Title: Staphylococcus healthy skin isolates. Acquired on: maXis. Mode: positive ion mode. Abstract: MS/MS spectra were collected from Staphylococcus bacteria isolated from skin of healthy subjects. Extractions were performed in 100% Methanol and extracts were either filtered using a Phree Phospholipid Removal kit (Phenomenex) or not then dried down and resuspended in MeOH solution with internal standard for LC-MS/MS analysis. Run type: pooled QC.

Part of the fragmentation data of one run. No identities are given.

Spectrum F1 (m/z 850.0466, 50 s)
  807.9987; 999
  850.0440; 456
  808.9936; 157
  675.9805; 144
  543.9451; 67
  299.9303; 62
  451.9557; 59
  635.9776; 57
  297.9318; 55
  655.9703; 44
  318.9313; 43
  411.9503; 41
  228.9140; 40
  296.9069; 36
  676.9602; 36
  677.0034; 36
  268.9210; 35
  460.9250; 35
  246.9189; 33
  185.9471; 33
  269.9260; 33
  440.0129; 33

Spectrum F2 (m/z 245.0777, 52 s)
  203.0327; 999
  184.0332; 154
  120.0705; 142
  160.1076; 139
  236.0328; 128
  202.9516; 104
  245.0750; 97
  204.0308; 45
  191.0502; 31

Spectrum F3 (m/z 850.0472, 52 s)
  808.0001; 999
  850.0414; 399
  675.9834; 250
  808.9871; 149
  807.9094; 134
  563.9517; 115
  676.0422; 112
  319.9369; 94
  543.9597; 85
  299.9196; 73
  320.9220; 69
  523.8931; 60
  330.9617; 58
  543.9863; 58
  297.9393; 57
  340.9338; 57
  323.9829; 56
  431.9597; 54
  525.9534; 54
  208.9560; 53
  693.9962; 52
  238.9329; 52

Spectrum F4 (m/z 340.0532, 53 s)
  340.0564; 999
  249.1080; 207
  317.0598; 167
  321.1365; 161
  197.0042; 145
  317.0896; 142
  193.0854; 139
  285.1784; 127
  205.9623; 40

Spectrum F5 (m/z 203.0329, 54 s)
  203.0318; 999
  87.0377; 121
  132.0953; 104
  180.9887; 98
  134.0502; 72

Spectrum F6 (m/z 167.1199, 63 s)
  167.1200; 999
  162.0022; 522
  102.9713; 309
  84.9556; 223
  143.9953; 223
  113.0719; 195
  143.9645; 182
  139.1143; 168

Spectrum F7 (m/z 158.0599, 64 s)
  158.0587; 999
  100.0758; 196
  134.9833; 190
  125.0034; 178
  153.9567; 157
  146.9587; 148
  142.9720; 115

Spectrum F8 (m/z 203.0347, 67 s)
  180.0081; 999
  203.0354; 943
  189.1322; 830
  184.9769; 704
  169.0868; 675
  131.9882; 633
  185.1525; 507

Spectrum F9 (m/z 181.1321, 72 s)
  159.9697; 999
  164.1063; 903
  136.9349; 864
  160.0680; 730

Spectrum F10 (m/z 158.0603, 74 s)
  158.0617; 999
  125.0024; 414
  109.0571; 230
  130.0611; 215
  148.0275; 164
  90.9769; 144
  146.9594; 133

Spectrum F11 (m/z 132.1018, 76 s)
  132.1027; 999
  86.0980; 448

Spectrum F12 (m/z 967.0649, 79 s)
  922.0077; 999
  922.9996; 282
  789.9966; 156
  924.0162; 106
  566.9404; 105
  229.9126; 92
  248.9143; 90
  921.9109; 90
  321.9417; 85
  790.9833; 81
  480.0511; 71
  921.8575; 68
  925.0533; 65
  268.9257; 64
  277.8698; 61
  281.2105; 61
  847.8203; 61
  377.2465; 57
  339.9329; 56
  544.9644; 56
  677.9736; 54
  580.5765; 50

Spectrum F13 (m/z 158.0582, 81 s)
  158.0569; 999
  113.0613; 177
  125.0057; 162
  130.0688; 162
  152.9909; 150
  146.9601; 96
  114.0918; 60

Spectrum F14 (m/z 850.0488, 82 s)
  807.9968; 999
  850.0473; 524
  808.9940; 212
  675.9764; 181
  543.9584; 129
  656.9904; 74
  584.9754; 60
  807.8911; 58
  431.9336; 52
  460.9817; 50
  655.9761; 49
  255.2180; 47
  455.1469; 46
  287.9998; 41
  340.8499; 39
  481.9769; 39
  765.9572; 38
  235.9849; 35
  325.9160; 35
  348.9827; 34
  562.9967; 33
  635.9521; 33

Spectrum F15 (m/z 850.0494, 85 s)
  808.0062; 999
  850.0592; 408
  808.9879; 158
  676.0098; 104
  675.9875; 91
  563.9955; 55
  299.9402; 54
  543.9657; 52
  411.9547; 51
  808.9128; 51
  319.9182; 49
  227.9580; 46
  696.0086; 44
  523.9599; 34
  431.9552; 34
  584.9702; 33
  337.9174; 30
  236.9539; 29
  247.9467; 29
  264.9184; 29
  290.0092; 29
  694.0023; 29

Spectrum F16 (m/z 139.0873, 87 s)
  139.0884; 999
  121.0752; 166
  120.0477; 161
  130.0630; 152
  94.0537; 147
  107.0691; 147
  96.0675; 144

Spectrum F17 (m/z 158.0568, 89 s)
  158.0606; 999
  125.0036; 436
  83.0534; 236
  114.0877; 209

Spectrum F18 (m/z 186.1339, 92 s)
  163.1132; 999
  186.1328; 919
  164.0928; 384
  107.0478; 308
  145.1068; 259
  135.9456; 216

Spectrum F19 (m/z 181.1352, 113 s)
  181.1382; 999
  153.1422; 185
  163.0933; 185
  120.0762; 144
  135.1217; 134
  158.9657; 120
  160.0677; 110
  160.8021; 41

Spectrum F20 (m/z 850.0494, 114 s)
  808.0015; 999
  808.9869; 143
  675.9775; 59
  245.9297; 57
  676.0197; 54
  319.9394; 54
  368.9831; 53
  563.9456; 52
  655.9509; 50
  471.9513; 37
  339.9390; 35
  258.9252; 34
  254.9677; 33
  482.9071; 32
  299.9309; 31
  635.9507; 31
  388.9902; 30
  249.8539; 28
  543.9738; 27
  637.9342; 26
  309.9704; 25
  675.9117; 25

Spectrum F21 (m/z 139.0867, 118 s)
  139.0877; 999
  138.0565; 162

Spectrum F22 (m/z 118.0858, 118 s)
  118.0861; 999
  117.0692; 137

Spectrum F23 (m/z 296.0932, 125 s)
  296.0917; 999
  236.0704; 280
  268.0346; 72
  200.0750; 71
  257.2554; 70
  154.0595; 60
  200.0536; 54
  275.2600; 52
  198.0457; 50
  270.0322; 48
  253.1474; 46
  239.1281; 44
  270.1306; 43
  239.0912; 42
  252.1612; 38
  180.0770; 36
  240.0688; 22
  211.0790; 18

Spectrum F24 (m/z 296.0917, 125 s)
  296.0945; 999
  236.0712; 159
  268.0496; 113
  200.0349; 84
  165.0483; 80
  85.0849; 73
  240.0583; 72
  169.0804; 65
  176.0313; 62
  271.0761; 59
  227.1706; 53
  241.0617; 53
  211.1453; 45
  267.1068; 41
  237.1545; 39
  275.2202; 36
  272.9635; 34
  152.8990; 31

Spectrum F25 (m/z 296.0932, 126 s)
  296.0923; 999
  221.1162; 106
  180.0867; 95
  253.1430; 95
  289.1029; 90
  211.1407; 77
  268.0524; 72
  165.0408; 67
  257.2441; 66
  168.0861; 64
  160.0852; 61
  115.1213; 60
  228.1102; 56
  240.0616; 55
  274.0759; 49
  209.0813; 46
  236.0828; 42

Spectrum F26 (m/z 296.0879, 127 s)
  236.0769; 999
  237.0542; 578
  139.0900; 531
  222.1162; 468
  253.1183; 375
  268.0732; 375
  239.2469; 367
  283.0402; 351
  269.0923; 304
  269.0529; 258
  239.2048; 250
  236.0403; 234

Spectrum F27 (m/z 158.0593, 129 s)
  158.0598; 999
  125.0048; 237
  106.9923; 178

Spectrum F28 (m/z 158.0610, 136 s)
  158.0634; 999
  111.1192; 295
  106.9931; 281
  116.1050; 255
  146.9331; 219
  146.9606; 219
  116.9745; 204

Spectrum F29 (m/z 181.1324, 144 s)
  181.1342; 999
  124.1145; 173
  123.0433; 110

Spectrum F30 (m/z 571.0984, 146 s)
  301.0733; 999
  302.0797; 183
  293.0110; 167
  279.0849; 87
  301.0132; 45
  292.9629; 40
  303.0704; 34
  295.0004; 27
  311.0355; 22
  279.0410; 21
  271.0273; 21
  303.0001; 20

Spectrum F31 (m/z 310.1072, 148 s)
  238.0914; 999
  271.0221; 364
  308.0700; 338
  192.0452; 322
  97.0505; 307
  182.9464; 302
  294.0148; 250
  282.0746; 218
  194.0304; 208
  210.0551; 208
  255.0160; 208
  239.0905; 198
  282.0168; 140

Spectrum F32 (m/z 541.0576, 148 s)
  271.0329; 999
  156.0134; 163
  272.0356; 163
  273.0290; 60

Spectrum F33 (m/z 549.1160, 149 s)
  279.0917; 999
  204.0420; 223
  280.0955; 188
  281.0844; 38
  186.0075; 25
  404.0299; 22
  262.0919; 21

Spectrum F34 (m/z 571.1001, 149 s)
  301.0755; 999
  293.0131; 272
  302.0766; 181
  303.0724; 100
  302.0261; 90
  301.0075; 84
  211.0564; 52
  373.1993; 52
  378.8980; 52
  294.0219; 49
  300.9699; 49
  319.0936; 46
  299.1393; 41
  380.1068; 40
  292.9820; 39
  371.0739; 36
  304.0632; 33
  437.1911; 33
  551.1000; 27
  342.0922; 23
  407.1127; 23
  302.7158; 22

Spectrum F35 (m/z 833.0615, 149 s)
  293.0144; 999
  563.0375; 197
  294.0247; 142
  295.0111; 119
  311.0245; 87
  564.0484; 76
  292.9393; 44
  562.9622; 36
  271.0110; 34
  175.0614; 33
  534.4370; 32
  296.0172; 31
  369.9684; 30
  272.0476; 30
  468.9517; 28
  553.5721; 27
  564.0003; 27
  597.0151; 27
  696.9620; 25
  308.9771; 24
  247.8545; 23
  363.0024; 23

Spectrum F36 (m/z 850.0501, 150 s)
  808.0021; 999
  850.0477; 317
  675.9824; 205
  809.0052; 127
  543.9575; 78
  227.9308; 75
  807.9019; 75
  245.9405; 63
  148.0305; 62
  266.9165; 58
  289.9463; 57
  810.0089; 57
  259.9360; 55
  305.0759; 53
  428.9698; 52
  249.8952; 51
  807.7667; 51
  439.9332; 50
  470.9479; 45
  568.8819; 45
  175.9951; 44
  566.9337; 44

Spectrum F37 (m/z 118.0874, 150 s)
  118.0861; 999

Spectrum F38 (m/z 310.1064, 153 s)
  282.0165; 999
  226.1048; 911
  96.9902; 823
  101.0630; 749
  303.1831; 720
  282.0812; 705
  238.0860; 646
  210.0312; 558
  277.1010; 558
  293.1406; 558
  295.0844; 544
  282.0488; 250
  210.0540; 220
  238.2307; 220

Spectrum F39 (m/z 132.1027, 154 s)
  132.1039; 999
  86.0975; 195
  113.9598; 173
  99.9353; 129

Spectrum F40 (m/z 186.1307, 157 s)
  186.1289; 999
  145.0743; 433
  93.0786; 390
  140.0845; 377
  158.1352; 352
  116.0025; 295
  75.0265; 251
  164.1148; 232
  163.1182; 220
  163.9388; 151

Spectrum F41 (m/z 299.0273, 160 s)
  184.0108; 999
  258.2562; 774
  183.9814; 513
  179.1077; 504
  239.2440; 486
  257.2308; 396
  252.9739; 387
  278.1194; 324
  92.9098; 144

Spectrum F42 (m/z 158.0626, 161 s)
  158.0598; 999
  125.0064; 261
  134.0003; 194

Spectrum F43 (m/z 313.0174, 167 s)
  184.0062; 999
  120.0423; 302
  148.0501; 248
  295.8476; 236
  185.0084; 225
  187.1504; 197
  294.7405; 135
  247.0368; 132
  276.9457; 93
  293.2563; 62

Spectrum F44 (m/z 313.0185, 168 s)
  313.0157; 999
  184.0060; 239
  230.1429; 145
  247.0369; 145
  215.9113; 143
  141.0861; 121
  295.1976; 105
  289.1113; 92
  256.8755; 82
  311.1105; 68
  295.2321; 66

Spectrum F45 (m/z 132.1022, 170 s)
  86.0983; 999
  132.1048; 932

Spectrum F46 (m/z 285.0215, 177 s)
  285.0254; 999
  257.0533; 176
  92.0535; 166
  283.2920; 163
  108.0428; 156
  244.1904; 142
  156.0105; 135
  157.9980; 125
  155.9830; 112
  160.1289; 51

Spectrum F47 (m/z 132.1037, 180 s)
  132.1049; 999
  122.0191; 333
  86.0960; 275
  87.1053; 152

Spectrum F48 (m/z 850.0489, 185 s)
  807.9954; 999
  850.0522; 441
  808.9982; 198
  807.8837; 159
  563.9670; 116
  543.9553; 94
  299.9269; 83
  236.9594; 73
  635.9771; 67
  339.9004; 60
  359.9425; 59
  271.9423; 51
  472.9597; 51
  810.0190; 50
  322.9395; 49
  471.9569; 49
  389.9436; 48
  232.8976; 48
  320.8861; 45
  675.9716; 42
  245.9431; 41
  562.9776; 41

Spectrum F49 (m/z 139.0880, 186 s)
  139.0877; 999
  121.0793; 165

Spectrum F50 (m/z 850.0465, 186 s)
  808.0037; 999
  850.0458; 626
  809.0128; 367
  675.9699; 146
  563.9465; 112
  411.9514; 93
  359.9495; 90
  322.9514; 75
  339.9435; 75
  319.9331; 57
  410.8340; 54
  676.0153; 54
  302.9258; 52
  229.9236; 49
  193.9912; 48
  454.9648; 48
  215.9647; 47
  480.0168; 47
  217.1997; 46
  335.9497; 44
  371.9142; 43
  543.9344; 43

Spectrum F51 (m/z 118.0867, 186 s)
  101.0647; 999
  98.9555; 515

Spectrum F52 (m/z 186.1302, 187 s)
  163.1156; 999
  181.1311; 270
  98.9807; 255
  157.1321; 208
  161.9668; 190
  129.0962; 186
  164.1119; 113
  163.7971; 62
  171.1035; 51

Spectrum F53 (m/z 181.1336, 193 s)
  181.1339; 999
  159.9673; 228
  163.0853; 109
  154.1423; 107

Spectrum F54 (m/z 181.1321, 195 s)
  181.1350; 999
  98.9420; 251
  153.1442; 196
  159.9646; 162
  123.0799; 111

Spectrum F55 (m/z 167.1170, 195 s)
  167.1164; 999
  84.9612; 630
  121.0463; 203
  139.1276; 166
  144.0022; 141

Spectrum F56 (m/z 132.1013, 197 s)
  132.1038; 999
  132.0231; 127

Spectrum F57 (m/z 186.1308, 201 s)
  163.1190; 999
  181.1336; 576
  186.1299; 565
  162.0006; 382
  157.1550; 361
  143.0624; 298
  170.0918; 282
  99.0426; 220
  165.1128; 220
  181.9536; 194
  143.9156; 167
  163.8774; 115
  157.1231; 63

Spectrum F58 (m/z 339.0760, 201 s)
  339.0808; 999
  155.0733; 223
  154.0652; 109
  184.0080; 108
  155.0501; 98
  197.1395; 95
  125.0620; 85
  140.0401; 77
  201.0486; 55
  96.0479; 52
  207.1255; 51
  273.0933; 47
  197.0509; 45
  148.0534; 41
  197.9869; 41
  272.0367; 28
  154.0443; 27
  99.0717; 26
  142.9440; 20
  325.2133; 20

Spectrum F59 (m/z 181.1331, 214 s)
  181.1319; 999
  164.0637; 247
  120.0839; 234
  163.1177; 217
  126.0539; 194
  101.1040; 164
  157.9712; 150
  164.1515; 134
  159.9706; 114

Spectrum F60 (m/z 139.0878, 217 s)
  139.0886; 999
  120.0396; 116
  127.7845; 84
